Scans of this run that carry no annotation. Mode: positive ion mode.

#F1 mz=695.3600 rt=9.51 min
#m/z (Th) | rel_int
678.3822 | 125
677.3555 | 853
659.3306 | 216
639.0560 | 169
637.3943 | 599
635.2877 | 531
627.2066 | 201
621.3980 | 127
619.4030 | 272
184.0826 | 999

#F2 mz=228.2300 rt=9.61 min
#m/z (Th) | rel_int
228.2339 | 275
211.1371 | 999
210.1879 | 163
193.1453 | 932
175.1139 | 357
170.1367 | 19
151.1754 | 26
129.1605 | 31
109.1293 | 18
97.0896 | 25

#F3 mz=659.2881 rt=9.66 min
#m/z (Th) | rel_int
651.5432 | 155
650.8992 | 999
642.5096 | 392
641.4149 | 471
615.0914 | 70
599.2495 | 144
574.8224 | 75
574.0427 | 79
571.2756 | 59
459.4704 | 76

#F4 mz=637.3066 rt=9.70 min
#m/z (Th) | rel_int
637.3060 | 999
581.2437 | 539
525.1809 | 193
469.1176 | 30
449.1502 | 30
393.0873 | 150
337.0245 | 48
239.0465 | 7
189.1649 | 6
147.1173 | 14

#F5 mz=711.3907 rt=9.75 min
#m/z (Th) | rel_int
693.4012 | 14
653.3886 | 999
652.7373 | 168
651.2388 | 22
597.2986 | 22
447.2820 | 27
369.1666 | 134

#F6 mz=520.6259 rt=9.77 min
#m/z (Th) | rel_int
512.1418 | 32
503.3193 | 999
502.3235 | 153
484.3244 | 39
463.4417 | 26
461.2354 | 91
460.1772 | 66
459.2565 | 22
435.1196 | 38
309.3723 | 51

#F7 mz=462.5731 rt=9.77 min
#m/z (Th) | rel_int
162.0987 | 103
146.0771 | 20
145.0721 | 999
144.0659 | 58
143.0820 | 417
130.0502 | 14
117.0770 | 19

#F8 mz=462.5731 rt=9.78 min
#m/z (Th) | rel_int
445.5039 | 999
430.5245 | 613
429.5158 | 39
427.1353 | 14
402.4118 | 23
162.1216 | 19
146.0525 | 28
145.0110 | 817
144.1154 | 16
143.0404 | 301

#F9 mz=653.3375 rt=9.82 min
#m/z (Th) | rel_int
653.3420 | 636
597.2938 | 405
596.2994 | 286
541.1617 | 179
447.1704 | 457
369.1830 | 999
355.1945 | 151
354.1914 | 335
353.1880 | 267
181.0265 | 249

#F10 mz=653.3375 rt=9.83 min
#m/z (Th) | rel_int
636.4632 | 18
635.2769 | 31
621.3562 | 29
597.2436 | 279
596.4696 | 56
595.2272 | 22
593.1136 | 15
447.1289 | 240
391.0749 | 24
369.1526 | 999

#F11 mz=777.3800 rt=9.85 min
#m/z (Th) | rel_int
760.6595 | 38
759.5104 | 108
745.4809 | 91
733.1987 | 49
719.3239 | 999
717.3547 | 87
691.8542 | 54
690.3704 | 103
689.3331 | 59
647.4919 | 30

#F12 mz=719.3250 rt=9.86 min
#m/z (Th) | rel_int
719.3232 | 21
632.2369 | 34
419.1759 | 999
363.1132 | 44
277.0402 | 22
245.0942 | 212
241.0630 | 115
231.0188 | 18
189.0315 | 103
184.0739 | 22

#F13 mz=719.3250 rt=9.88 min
#m/z (Th) | rel_int
701.2316 | 86
688.3531 | 194
663.2693 | 190
661.4313 | 29
659.4120 | 46
634.3013 | 27
616.2902 | 37
560.4377 | 48
420.1584 | 42
419.1611 | 999

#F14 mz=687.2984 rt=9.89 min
#m/z (Th) | rel_int
687.3003 | 248
631.2372 | 999
575.1746 | 763
519.1118 | 143
387.1501 | 663
331.0870 | 233
245.0947 | 18
239.0474 | 23
198.9928 | 184
147.1174 | 19

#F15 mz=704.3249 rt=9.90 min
#m/z (Th) | rel_int
687.2983 | 471
631.2358 | 999
575.1733 | 597
564.1616 | 53
519.1210 | 58
387.1495 | 518
331.0878 | 165
198.9921 | 88
184.0730 | 57
104.1064 | 48

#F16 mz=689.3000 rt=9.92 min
#m/z (Th) | rel_int
689.2988 | 237
633.2352 | 999
632.2405 | 285
577.1719 | 736
576.1777 | 226
521.1093 | 136
389.1472 | 560
388.1536 | 171
333.0841 | 198
200.9896 | 163

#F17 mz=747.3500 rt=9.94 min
#m/z (Th) | rel_int
739.1839 | 13
738.0162 | 11
729.5746 | 27
689.3741 | 999
688.4161 | 467
687.3916 | 166
545.2436 | 10
506.4387 | 13

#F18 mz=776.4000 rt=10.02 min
#m/z (Th) | rel_int
759.6871 | 125
758.7039 | 102
720.3762 | 40
716.4791 | 70
691.5247 | 56
689.4071 | 999
688.3980 | 179
687.3914 | 152
673.1986 | 62
442.2580 | 51

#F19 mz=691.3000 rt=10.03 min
#m/z (Th) | rel_int
635.8681 | 16
635.1959 | 682
634.3716 | 999
633.5270 | 182
579.1605 | 33
578.1824 | 49
577.1662 | 13
390.1330 | 22
389.1367 | 15

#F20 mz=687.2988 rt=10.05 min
#m/z (Th) | rel_int
687.3003 | 236
631.2372 | 999
575.1746 | 782
519.1116 | 154
387.1502 | 668
331.0870 | 234
275.0246 | 17
239.0476 | 26
198.9928 | 181
147.1172 | 17

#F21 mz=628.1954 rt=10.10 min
#m/z (Th) | rel_int
611.4556 | 304
610.7156 | 230
593.1757 | 441
591.9922 | 61
568.1047 | 88
445.0638 | 345
389.2081 | 75
371.0476 | 999
355.2255 | 69
222.9634 | 372

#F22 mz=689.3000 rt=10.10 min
#m/z (Th) | rel_int
689.2985 | 229
633.2349 | 999
632.2401 | 232
577.1718 | 723
576.1772 | 188
521.1091 | 130
389.1468 | 564
388.1533 | 134
333.0839 | 192
200.9895 | 180

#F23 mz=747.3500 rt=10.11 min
#m/z (Th) | rel_int
739.2261 | 191
730.6564 | 55
729.6323 | 309
711.2875 | 51
709.8354 | 79
689.3618 | 999
688.4825 | 332
687.3950 | 127
666.2589 | 45
547.4590 | 50

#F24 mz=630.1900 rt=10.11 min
#m/z (Th) | rel_int
613.3984 | 453
612.3116 | 385
595.2977 | 468
594.5390 | 321
447.1706 | 642
373.0403 | 999
372.1187 | 269
371.1721 | 760
224.0923 | 281
223.1130 | 734

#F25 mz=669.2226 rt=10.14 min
#m/z (Th) | rel_int
660.0356 | 123
652.2740 | 68
651.2048 | 239
625.0354 | 65
613.2908 | 999
611.3450 | 97
609.2808 | 133
595.2101 | 97
582.4202 | 512
441.4310 | 59

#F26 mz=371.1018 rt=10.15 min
#m/z (Th) | rel_int
355.0706 | 809
339.0386 | 36
299.0625 | 51
285.0104 | 999
281.0516 | 103
268.9791 | 48
266.9996 | 588
149.0452 | 60
91.0571 | 10

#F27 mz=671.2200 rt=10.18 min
#m/z (Th) | rel_int
662.6638 | 365
654.4071 | 291
653.2687 | 999
615.2997 | 184
613.0590 | 669
611.2788 | 438
586.1721 | 274
566.2095 | 196
541.2309 | 152
425.0621 | 188

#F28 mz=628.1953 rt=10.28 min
#m/z (Th) | rel_int
611.3416 | 522
610.6424 | 169
593.1653 | 702
591.9459 | 76
570.3605 | 117
554.2501 | 75
477.1265 | 108
445.2272 | 315
371.0770 | 999
223.1066 | 877

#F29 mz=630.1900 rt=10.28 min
#m/z (Th) | rel_int
613.4863 | 767
612.1255 | 675
595.3092 | 668
594.6857 | 449
447.0123 | 587
441.1972 | 356
373.0168 | 462
371.1845 | 999
268.1033 | 383
223.0456 | 405

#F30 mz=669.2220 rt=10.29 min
#m/z (Th) | rel_int
660.4047 | 128
651.3358 | 254
634.4808 | 110
625.4188 | 152
613.2927 | 999
611.3934 | 233
609.0525 | 228
584.1619 | 183
582.4149 | 168
361.3775 | 107

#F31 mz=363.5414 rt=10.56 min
#m/z (Th) | rel_int
354.1975 | 396
332.9377 | 539
271.9257 | 456
148.8571 | 415
148.8107 | 407
116.0535 | 858
102.8894 | 515
90.1262 | 999

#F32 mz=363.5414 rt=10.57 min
#m/z (Th) | rel_int
327.1862 | 312
306.3246 | 323
305.1945 | 663
303.1484 | 596
301.1763 | 314
287.2365 | 288
279.0636 | 363
247.1584 | 999
195.1585 | 549
149.0461 | 371

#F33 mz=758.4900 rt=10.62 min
#m/z (Th) | rel_int
741.4400 | 641
740.5505 | 271
726.3063 | 836
701.2256 | 624
699.9893 | 999
699.0967 | 560
698.2677 | 496
673.4570 | 330
505.2045 | 610
503.2058 | 312

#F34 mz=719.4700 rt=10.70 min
#m/z (Th) | rel_int
663.3015 | 223
607.2378 | 999
551.1756 | 127
371.1641 | 47
357.1483 | 38
255.2518 | 170
254.2484 | 233
192.1469 | 146
191.1433 | 201
184.0738 | 182

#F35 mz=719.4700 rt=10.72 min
#m/z (Th) | rel_int
702.4153 | 999
701.7484 | 178
700.9987 | 75
663.2669 | 500
646.3499 | 191
645.5039 | 50
607.2922 | 38
534.2190 | 39
254.2526 | 44
191.0938 | 41

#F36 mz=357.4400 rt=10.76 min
#m/z (Th) | rel_int
357.4400 | 999
357.3552 | 7
357.3056 | 9
357.1483 | 103
356.4342 | 134
356.3516 | 14
356.2925 | 16

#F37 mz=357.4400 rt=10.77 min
#m/z (Th) | rel_int
340.2506 | 342
339.1462 | 999
325.2058 | 191
321.2220 | 246
311.3098 | 183
297.1861 | 225
283.2044 | 312
269.2023 | 203
209.1097 | 158
169.1797 | 150

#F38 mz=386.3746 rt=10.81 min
#m/z (Th) | rel_int
369.2877 | 999
368.2354 | 516
351.1671 | 208
350.2654 | 95
344.9218 | 93
327.1545 | 169
326.0905 | 100
324.2185 | 101
255.0731 | 284
183.1863 | 96

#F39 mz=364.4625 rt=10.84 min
#m/z (Th) | rel_int
347.2723 | 202
346.4250 | 177
329.3262 | 31
323.3509 | 34
321.3687 | 24
307.2039 | 28
305.2083 | 53
277.2727 | 25
155.1037 | 999
99.1037 | 69

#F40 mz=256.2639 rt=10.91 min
#m/z (Th) | rel_int
239.0921 | 948
238.1291 | 999
237.2947 | 94
228.2720 | 98
215.1318 | 85
214.1545 | 109
197.1365 | 184
196.1735 | 334
172.1671 | 148
155.1611 | 103

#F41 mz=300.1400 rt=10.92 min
#m/z (Th) | rel_int
283.1046 | 999
282.1552 | 332
265.0677 | 129
264.2422 | 48
254.3149 | 98
244.3048 | 42
241.1675 | 56
240.0969 | 58
223.2294 | 58
212.1118 | 53

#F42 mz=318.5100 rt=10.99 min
#m/z (Th) | rel_int
301.2123 | 85
300.3447 | 151
267.9541 | 43
258.0959 | 36
238.2998 | 77
149.1832 | 44
144.1743 | 38
122.1554 | 77
109.1091 | 32
95.1221 | 999

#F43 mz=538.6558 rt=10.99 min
#m/z (Th) | rel_int
238.1816 | 110
207.1593 | 21
206.1552 | 999
205.1490 | 18
184.0738 | 34
164.1447 | 16
146.1118 | 511
132.1183 | 235
132.0960 | 405
131.1120 | 35

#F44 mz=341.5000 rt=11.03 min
#m/z (Th) | rel_int
323.1627 | 999
305.2333 | 286
299.2552 | 274
295.2057 | 246
285.2228 | 218
281.2538 | 501
257.2481 | 233
253.0869 | 203
243.1258 | 212
209.0789 | 260

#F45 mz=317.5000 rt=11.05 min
#m/z (Th) | rel_int
298.8133 | 122
197.2214 | 135
196.1719 | 68
159.2097 | 205
142.1301 | 140
140.1732 | 82
137.1482 | 61
123.1423 | 72
111.1211 | 999
94.1105 | 319

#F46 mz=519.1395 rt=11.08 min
#m/z (Th) | rel_int
415.0371 | 213
359.0287 | 87
344.9780 | 248
341.0171 | 147
326.9664 | 174
299.0625 | 754
281.0517 | 999
221.0842 | 138
149.0450 | 624
147.0657 | 230

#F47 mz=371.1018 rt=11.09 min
#m/z (Th) | rel_int
355.0706 | 841
339.0385 | 35
299.0627 | 61
285.0103 | 999
281.0517 | 101
268.9789 | 44
266.9995 | 610
223.0655 | 12
149.0453 | 59
91.0573 | 11

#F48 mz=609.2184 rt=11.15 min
#m/z (Th) | rel_int
592.3946 | 570
591.4000 | 999
590.3082 | 242
573.5750 | 170
565.2412 | 239
551.3201 | 634
549.2767 | 369
523.8419 | 265
479.3039 | 203
323.3400 | 280

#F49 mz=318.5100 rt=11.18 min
#m/z (Th) | rel_int
301.2280 | 212
300.1142 | 90
283.7896 | 103
242.2060 | 105
233.1954 | 129
223.1432 | 582
143.1898 | 367
127.1510 | 999
124.1183 | 197
92.1280 | 121

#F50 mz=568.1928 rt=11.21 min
#m/z (Th) | rel_int
355.0706 | 246
313.3029 | 231
312.2985 | 999
311.2957 | 582
299.0644 | 115
285.0097 | 72
281.0515 | 177
237.0805 | 160
223.0644 | 96
101.0202 | 63

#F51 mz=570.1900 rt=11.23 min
#m/z (Th) | rel_int
553.4395 | 356
552.5060 | 139
534.3196 | 27
522.0375 | 33
521.1437 | 999
520.0436 | 67
485.0850 | 35
373.1068 | 218
372.1143 | 61
371.1075 | 83

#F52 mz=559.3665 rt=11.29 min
#m/z (Th) | rel_int
550.5112 | 154
542.5400 | 614
541.5604 | 999
540.7422 | 202
523.4837 | 76
503.2426 | 117
501.1779 | 177
499.2313 | 164
374.1261 | 74
347.4287 | 80

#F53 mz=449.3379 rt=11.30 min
#m/z (Th) | rel_int
449.3329 | 999
432.2698 | 113
431.3804 | 614
413.2989 | 103
405.3130 | 100
389.3142 | 234
165.0115 | 170
142.1725 | 85
141.1265 | 80
126.9862 | 108

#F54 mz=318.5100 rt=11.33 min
#m/z (Th) | rel_int
301.3343 | 999
283.2849 | 330
258.0681 | 839
252.3173 | 375
206.2621 | 378
157.1081 | 554
149.1968 | 310
115.0853 | 332
110.1449 | 813
105.1347 | 328

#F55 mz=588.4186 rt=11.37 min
#m/z (Th) | rel_int
571.3802 | 999
570.5253 | 848
569.5250 | 439
553.4045 | 243
543.6798 | 231
531.3026 | 210
530.3399 | 214
512.2385 | 209
503.0311 | 640
501.4082 | 649

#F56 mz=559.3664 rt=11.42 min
#m/z (Th) | rel_int
542.4929 | 62
541.4427 | 202
523.4379 | 30
504.2874 | 31
503.2140 | 999
501.3433 | 32
500.3853 | 24
499.3073 | 74
467.2708 | 31
401.3771 | 35

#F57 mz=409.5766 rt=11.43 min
#m/z (Th) | rel_int
348.7066 | 46
138.1209 | 60
109.1069 | 999
108.0879 | 70

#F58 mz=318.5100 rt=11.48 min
#m/z (Th) | rel_int
301.3070 | 206
300.2101 | 150
273.9655 | 87
259.1346 | 69
169.1859 | 80
157.1307 | 233
155.0212 | 72
128.1160 | 68
110.1054 | 203
95.0991 | 999

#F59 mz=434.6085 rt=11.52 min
#m/z (Th) | rel_int
135.1370 | 15
134.1338 | 999
133.1277 | 27
116.1009 | 23

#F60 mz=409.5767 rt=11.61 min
#m/z (Th) | rel_int
392.2859 | 268
391.2614 | 853
354.2917 | 114
351.1801 | 122
349.4198 | 467
321.3367 | 179
297.1598 | 170
138.0922 | 265
123.1446 | 133
109.0425 | 999

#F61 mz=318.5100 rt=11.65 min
#m/z (Th) | rel_int
303.8780 | 111
301.2513 | 619
300.3229 | 417
258.8615 | 101
242.9547 | 97
200.2228 | 83
174.2125 | 118
142.1159 | 102
111.1442 | 999
109.1485 | 100

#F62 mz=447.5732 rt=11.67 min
#m/z (Th) | rel_int
148.1028 | 77
147.0992 | 999
128.0822 | 83
105.0773 | 32
104.0708 | 92

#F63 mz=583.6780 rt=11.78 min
#m/z (Th) | rel_int
565.3311 | 421
548.0154 | 219
547.1618 | 369
527.1854 | 233
525.7018 | 999
524.8580 | 595
523.4128 | 278
509.2546 | 328
498.5847 | 295
219.2412 | 254

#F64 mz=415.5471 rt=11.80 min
#m/z (Th) | rel_int
172.0771 | 16
116.0421 | 17
115.0702 | 999

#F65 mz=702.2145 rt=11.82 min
#m/z (Th) | rel_int
429.0926 | 85
359.0296 | 200
355.0704 | 999
341.0185 | 310
299.0623 | 175
285.0107 | 192
281.0518 | 294
266.9995 | 102
223.0640 | 281
149.0451 | 166

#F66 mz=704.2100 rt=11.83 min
#m/z (Th) | rel_int
669.0668 | 999
447.1362 | 532
446.1649 | 205
445.1465 | 221
431.1582 | 183
373.1767 | 197
372.1274 | 101
371.0550 | 121
299.0709 | 93
223.0843 | 129

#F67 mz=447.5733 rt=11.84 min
#m/z (Th) | rel_int
148.1026 | 135
147.0990 | 999
128.0820 | 86
105.0774 | 26
104.0706 | 89

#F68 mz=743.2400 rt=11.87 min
#m/z (Th) | rel_int
726.6055 | 302
725.5641 | 999
708.7078 | 195
687.4537 | 199
685.6885 | 359
683.3427 | 273
682.2316 | 254
675.2067 | 347
661.3109 | 171
404.4330 | 178

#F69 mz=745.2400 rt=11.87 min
#m/z (Th) | rel_int
728.4904 | 457
727.5538 | 999
726.8132 | 241
689.3223 | 656
687.4216 | 262
685.7216 | 268
661.0884 | 492
659.9875 | 291
653.5261 | 206
542.6716 | 217

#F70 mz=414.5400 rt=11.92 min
#m/z (Th) | rel_int
301.1128 | 22
115.0765 | 999
114.0864 | 41

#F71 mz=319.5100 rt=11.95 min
#m/z (Th) | rel_int
301.2977 | 999
249.2494 | 75
235.2026 | 75
221.2773 | 80
149.1132 | 77
137.1524 | 101
135.0827 | 72
123.1363 | 132
109.0912 | 100
81.0883 | 85

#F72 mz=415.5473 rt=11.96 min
#m/z (Th) | rel_int
172.1280 | 20
116.0281 | 80
115.0708 | 999

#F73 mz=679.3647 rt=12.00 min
#m/z (Th) | rel_int
662.4924 | 999
661.4327 | 684
643.4118 | 159
621.4404 | 327
595.0691 | 422
594.2824 | 394
561.5140 | 173
549.3445 | 388
471.2630 | 162
396.2358 | 169

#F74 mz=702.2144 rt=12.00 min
#m/z (Th) | rel_int
644.3026 | 84
359.0291 | 220
355.0702 | 999
341.0189 | 332
299.0646 | 115
285.0096 | 198
281.0523 | 217
266.9977 | 87
223.0633 | 287
149.0453 | 130

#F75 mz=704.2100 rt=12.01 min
#m/z (Th) | rel_int
669.1172 | 999
668.4888 | 228
447.1685 | 546
446.2096 | 281
445.0550 | 280
431.0861 | 257
429.1540 | 188
373.1515 | 251
372.0293 | 154
371.1746 | 206

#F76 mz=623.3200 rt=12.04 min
#m/z (Th) | rel_int
623.3181 | 999
435.1609 | 116
434.1588 | 180
433.1552 | 85
378.0961 | 21
377.0927 | 15
296.1140 | 10
244.9982 | 17
148.1207 | 14
147.1174 | 23

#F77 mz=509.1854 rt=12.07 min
#m/z (Th) | rel_int
453.7719 | 28
453.1402 | 999
397.0782 | 45
297.1874 | 16
279.1310 | 85
241.0978 | 14
223.0748 | 119

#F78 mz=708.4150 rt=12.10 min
#m/z (Th) | rel_int
691.5669 | 158
690.5439 | 129
673.1370 | 208
660.4393 | 270
650.3790 | 90
630.3694 | 118
623.2438 | 237
621.3760 | 999
447.2233 | 231
321.0240 | 431

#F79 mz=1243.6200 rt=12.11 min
#m/z (Th) | rel_int
623.3467 | 537
622.3188 | 999
621.3453 | 642
566.3009 | 21
565.3684 | 21
511.3094 | 15
510.2504 | 20
509.1567 | 15
433.0556 | 13
336.2542 | 11

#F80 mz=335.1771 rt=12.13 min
#m/z (Th) | rel_int
305.1283 | 41
281.1711 | 61
279.0885 | 999
277.2046 | 89
271.2014 | 383
243.1392 | 417
222.9983 | 219
215.1250 | 72
213.1669 | 63
205.1143 | 31

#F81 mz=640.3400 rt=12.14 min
#m/z (Th) | rel_int
623.5283 | 999
622.6496 | 183
584.3317 | 225
583.6101 | 54
545.4633 | 31
525.7974 | 33
434.1410 | 124
433.1946 | 132
387.1352 | 50
378.1966 | 55

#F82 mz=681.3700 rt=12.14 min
#m/z (Th) | rel_int
672.8796 | 141
664.4183 | 14
663.4111 | 40
642.2140 | 15
639.2909 | 56
623.2629 | 19
622.3011 | 999
621.2718 | 219
565.2886 | 16
455.4442 | 17

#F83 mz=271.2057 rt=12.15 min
#m/z (Th) | rel_int
253.1626 | 18
243.2256 | 20
241.1415 | 15
215.0895 | 999
213.2250 | 36
173.1304 | 21
159.0637 | 472
151.0959 | 19
145.0087 | 21
131.1483 | 12

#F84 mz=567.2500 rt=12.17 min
#m/z (Th) | rel_int
567.2552 | 999
511.1919 | 709
510.1874 | 266
455.1295 | 264
378.0956 | 276
377.0923 | 204
280.1177 | 213
279.1161 | 192
224.0553 | 208
223.0520 | 244

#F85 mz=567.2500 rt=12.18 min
#m/z (Th) | rel_int
511.1891 | 999
510.2274 | 285
509.2820 | 37
455.1913 | 44
337.1967 | 80
336.1934 | 77
335.1766 | 41
273.2131 | 43
272.2577 | 40
271.2220 | 33

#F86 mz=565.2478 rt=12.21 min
#m/z (Th) | rel_int
510.0833 | 17
509.1545 | 999
453.1017 | 71
335.1718 | 162
279.1168 | 51
271.2342 | 101
243.2123 | 14
241.2558 | 41
215.1214 | 40

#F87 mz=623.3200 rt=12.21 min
#m/z (Th) | rel_int
623.3176 | 999
511.1928 | 45
510.1898 | 24
435.1602 | 113
434.1583 | 132
433.1550 | 57
378.0955 | 18
280.1183 | 17
279.1154 | 16
147.1173 | 21

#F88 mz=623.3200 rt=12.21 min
#m/z (Th) | rel_int
567.2179 | 999
566.2483 | 245
511.1701 | 253
510.1938 | 124
434.1578 | 51
337.1429 | 66
336.1537 | 81
335.1873 | 54
272.1993 | 78
271.2020 | 59

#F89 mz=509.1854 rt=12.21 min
#m/z (Th) | rel_int
460.1768 | 14
453.9184 | 15
453.1363 | 999
397.1406 | 49
297.1314 | 19
279.1182 | 88
241.1630 | 15
223.0598 | 119

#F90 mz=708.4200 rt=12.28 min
#m/z (Th) | rel_int
700.3311 | 359
691.6292 | 560
690.5344 | 664
689.8805 | 520
663.9561 | 474
650.2770 | 763
648.2247 | 786
623.0771 | 659
621.3892 | 999
558.1345 | 335

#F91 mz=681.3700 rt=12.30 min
#m/z (Th) | rel_int
672.9988 | 999
664.3586 | 209
663.2223 | 353
643.2870 | 153
637.4045 | 141
623.3364 | 302
622.3892 | 790
621.3544 | 721
596.2139 | 249
551.4064 | 178

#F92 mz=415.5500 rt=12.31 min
#m/z (Th) | rel_int
397.2256 | 18
357.2274 | 11
172.1045 | 103
119.0792 | 10
116.0408 | 35
115.0659 | 999

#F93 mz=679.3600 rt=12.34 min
#m/z (Th) | rel_int
670.5329 | 114
662.4783 | 999
661.4926 | 541
649.4900 | 87
623.6280 | 79
619.4167 | 257
617.4048 | 113
594.0251 | 103
591.3260 | 73
549.1810 | 136

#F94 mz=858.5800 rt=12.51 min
#m/z (Th) | rel_int
840.6217 | 941
833.1213 | 357
822.6047 | 528
814.4722 | 326
801.4128 | 416
800.5094 | 483
799.4119 | 454
798.4047 | 899
795.3174 | 392
773.2708 | 999

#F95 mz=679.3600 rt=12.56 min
#m/z (Th) | rel_int
662.4527 | 999
661.3701 | 434
643.0554 | 83
635.2419 | 63
623.3818 | 60
621.2878 | 150
620.5470 | 104
619.1526 | 153
594.1716 | 124
563.2447 | 59

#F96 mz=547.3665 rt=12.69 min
#m/z (Th) | rel_int
538.6079 | 126
530.3773 | 999
529.3489 | 515
528.6715 | 179
489.2218 | 226
487.2047 | 227
462.2881 | 88
417.3548 | 103
357.1822 | 89
337.2332 | 85

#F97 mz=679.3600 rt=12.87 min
#m/z (Th) | rel_int
662.5658 | 999
661.4607 | 694
660.3221 | 108
635.3868 | 95
621.4457 | 180
618.6810 | 86
617.3799 | 78
594.2694 | 222
563.1971 | 67
549.3734 | 76

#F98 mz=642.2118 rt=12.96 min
#m/z (Th) | rel_int
359.0304 | 116
355.0706 | 999
341.0195 | 151
299.0618 | 131
285.0099 | 156
281.0514 | 174
266.9982 | 104
237.0803 | 417
223.0640 | 112
149.0450 | 56

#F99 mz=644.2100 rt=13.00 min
#m/z (Th) | rel_int
629.8163 | 156
496.0017 | 132
357.0690 | 999
356.0718 | 397
355.0699 | 537
237.0810 | 464
223.0657 | 139
189.7726 | 130
133.0865 | 162
115.9381 | 123

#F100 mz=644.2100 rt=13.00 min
#m/z (Th) | rel_int
609.1723 | 182
595.1512 | 999
594.5204 | 183
447.0738 | 193
373.0725 | 285
372.0920 | 108
371.0925 | 155
357.1317 | 134
355.0706 | 75
223.0374 | 85

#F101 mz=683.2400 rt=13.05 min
#m/z (Th) | rel_int
673.9984 | 320
666.4360 | 251
665.3994 | 999
664.2578 | 294
627.4427 | 419
624.6135 | 265
623.2255 | 549
598.2104 | 606
595.3411 | 278
409.2709 | 335

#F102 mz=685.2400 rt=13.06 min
#m/z (Th) | rel_int
668.5447 | 999
667.5244 | 950
627.4129 | 111
626.4414 | 120
625.4280 | 159
600.0421 | 170
591.3008 | 127
555.3749 | 115
467.5090 | 113
430.0929 | 97

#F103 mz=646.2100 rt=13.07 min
#m/z (Th) | rel_int
629.5703 | 114
611.2076 | 151
597.1486 | 999
595.9144 | 100
449.0938 | 59
375.1540 | 102
374.1646 | 113
373.0905 | 143
357.1858 | 126
225.0809 | 72

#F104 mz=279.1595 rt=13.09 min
#m/z (Th) | rel_int
279.1561 | 53
149.0237 | 999

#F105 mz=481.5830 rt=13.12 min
#m/z (Th) | rel_int
463.4576 | 33
420.6806 | 100
419.9506 | 13
182.0806 | 33
181.1067 | 999
163.0702 | 16
121.0723 | 261
120.0882 | 41

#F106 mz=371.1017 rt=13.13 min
#m/z (Th) | rel_int
355.0706 | 836
339.0387 | 49
299.0617 | 67
285.0104 | 999
281.0514 | 98
268.9778 | 43
266.9995 | 660
149.0448 | 46
114.9921 | 55
114.0914 | 62

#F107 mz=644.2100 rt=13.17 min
#m/z (Th) | rel_int
627.5240 | 91
609.2502 | 116
595.0952 | 999
447.1969 | 256
373.1283 | 223
372.2301 | 99
371.0456 | 132
357.1737 | 85
356.2813 | 76
355.1540 | 59

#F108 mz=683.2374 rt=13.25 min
#m/z (Th) | rel_int
674.5045 | 999
665.5725 | 824
664.7401 | 356
625.3171 | 719
623.3635 | 578
601.0172 | 424
599.0225 | 339
598.3168 | 381
595.0488 | 439
312.3061 | 600

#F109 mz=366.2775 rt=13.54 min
#m/z (Th) | rel_int
348.2472 | 18
229.2208 | 174
211.1697 | 283
209.1922 | 14
193.2155 | 11
137.1815 | 12
121.0106 | 999
89.0440 | 59
85.0806 | 19

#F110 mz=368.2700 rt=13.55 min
#m/z (Th) | rel_int
322.3098 | 47
313.7524 | 43
302.7525 | 34
229.2148 | 42
123.0387 | 999
106.0861 | 38
102.0546 | 34
91.0122 | 296

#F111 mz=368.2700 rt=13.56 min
#m/z (Th) | rel_int
350.2717 | 38
325.2293 | 23
229.1945 | 122
211.2517 | 312
191.2346 | 20
122.9629 | 999
121.0376 | 56
109.1460 | 15
90.9724 | 55
85.1153 | 17

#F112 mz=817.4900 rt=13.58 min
#m/z (Th) | rel_int
800.6424 | 17
799.4339 | 32
575.4537 | 49
557.9873 | 13
557.3832 | 258
547.2014 | 21
535.4428 | 280
282.9807 | 999
264.9495 | 28
202.9879 | 13

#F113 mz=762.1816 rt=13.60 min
#m/z (Th) | rel_int
534.9715 | 999
460.9529 | 304
415.0345 | 64
400.9859 | 195
281.0516 | 96
239.0953 | 78
225.0443 | 82
221.0849 | 378
149.0452 | 518
147.0660 | 183

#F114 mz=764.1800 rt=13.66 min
#m/z (Th) | rel_int
747.4026 | 16
746.5404 | 58
745.5843 | 19
730.5724 | 16
729.0839 | 999
727.6275 | 41
713.0956 | 279
704.6960 | 21
679.1325 | 26
663.0341 | 15

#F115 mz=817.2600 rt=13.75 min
#m/z (Th) | rel_int
800.7051 | 36
799.6649 | 73
798.9603 | 24
575.4823 | 52
557.4283 | 292
547.1950 | 26
535.5050 | 262
479.2585 | 32
282.9843 | 999
265.0679 | 19

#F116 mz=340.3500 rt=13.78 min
#m/z (Th) | rel_int
323.3364 | 999
322.3241 | 458
305.3048 | 490
304.3148 | 222
303.3046 | 41
270.2703 | 38
255.2634 | 26
241.3002 | 33
227.2056 | 36
213.1775 | 36

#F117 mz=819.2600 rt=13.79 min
#m/z (Th) | rel_int
801.6624 | 313
736.9913 | 147
558.5259 | 239
557.1526 | 184
536.4444 | 311
482.2308 | 119
481.3234 | 279
284.0972 | 121
283.0360 | 999
265.0660 | 167

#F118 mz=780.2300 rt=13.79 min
#m/z (Th) | rel_int
745.1783 | 999
744.3201 | 165
743.2930 | 78
523.2350 | 70
507.1334 | 175
506.2130 | 109
505.1954 | 145
447.2337 | 85
431.1656 | 121
372.1133 | 71

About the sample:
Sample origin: Homo sapiens
Mass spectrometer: LTQ Velos ETD
Study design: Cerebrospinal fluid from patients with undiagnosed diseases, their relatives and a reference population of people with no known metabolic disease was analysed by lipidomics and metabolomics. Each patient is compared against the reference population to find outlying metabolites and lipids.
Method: LC-MS/MS lipidomics, positive mode
Clinical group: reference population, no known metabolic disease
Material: cerebrospinal fluid
Title: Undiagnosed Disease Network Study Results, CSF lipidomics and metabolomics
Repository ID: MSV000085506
